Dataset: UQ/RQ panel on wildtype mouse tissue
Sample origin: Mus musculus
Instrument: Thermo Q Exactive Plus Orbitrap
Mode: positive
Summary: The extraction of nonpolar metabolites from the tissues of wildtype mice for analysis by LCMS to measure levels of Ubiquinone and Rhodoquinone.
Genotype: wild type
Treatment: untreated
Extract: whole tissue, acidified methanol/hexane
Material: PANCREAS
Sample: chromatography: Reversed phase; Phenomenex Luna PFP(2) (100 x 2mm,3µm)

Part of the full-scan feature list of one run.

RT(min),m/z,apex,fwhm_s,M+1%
0.02,834.595,5.2e4,2,-
0.09,834.619,5.7e4,3,-
0.14,834.595,5.3e4,4,-
0.23,834.620,6.3e4,9,46
0.24,811.589,6.8e4,3,-
0.32,834.595,4.8e4,1,-
0.34,814.517,8.8e4,1,-
0.34,814.542,8.6e4,5,-
0.42,814.517,9.0e4,4,-
0.45,814.537,9.0e4,8,43
0.45,790.560,4.9e5,3,-
0.47,811.601,1.5e5,4,-
0.47,755.550,5.3e4,5,-
0.47,794.561,4.6e5,5,28
0.47,764.524,1.2e5,3,-
0.47,758.798,1.0e5,3,-
0.47,842.682,7.6e4,4,62
0.47,731.588,5.7e4,3,-
0.47,815.677,5.6e4,2,-
0.47,721.563,5.1e4,4,-
0.47,808.584,1.7e6,4,52
0.47,813.680,5.8e4,4,-
0.47,831.561,4.9e4,6,-
0.48,784.584,4.1e6,4,46
0.48,816.655,3.2e5,3,53
0.48,796.586,2.2e5,4,48
0.48,745.558,1.2e5,6,-
0.48,758.341,7.7e4,4,-
0.48,764.618,7.1e4,3,-
0.48,792.553,2.8e6,5,51
0.48,768.554,2.7e6,6,49
0.48,718.538,1.1e6,6,44
0.48,738.544,2.9e5,5,47
0.48,834.607,1.8e5,3,54
0.48,814.664,1.4e5,1,-
0.48,692.524,8.0e4,8,-
0.48,832.586,7.3e4,4,-
0.48,812.661,4.9e4,4,-
0.48,820.579,4.8e4,3,-
0.48,688.529,4.8e4,6,-
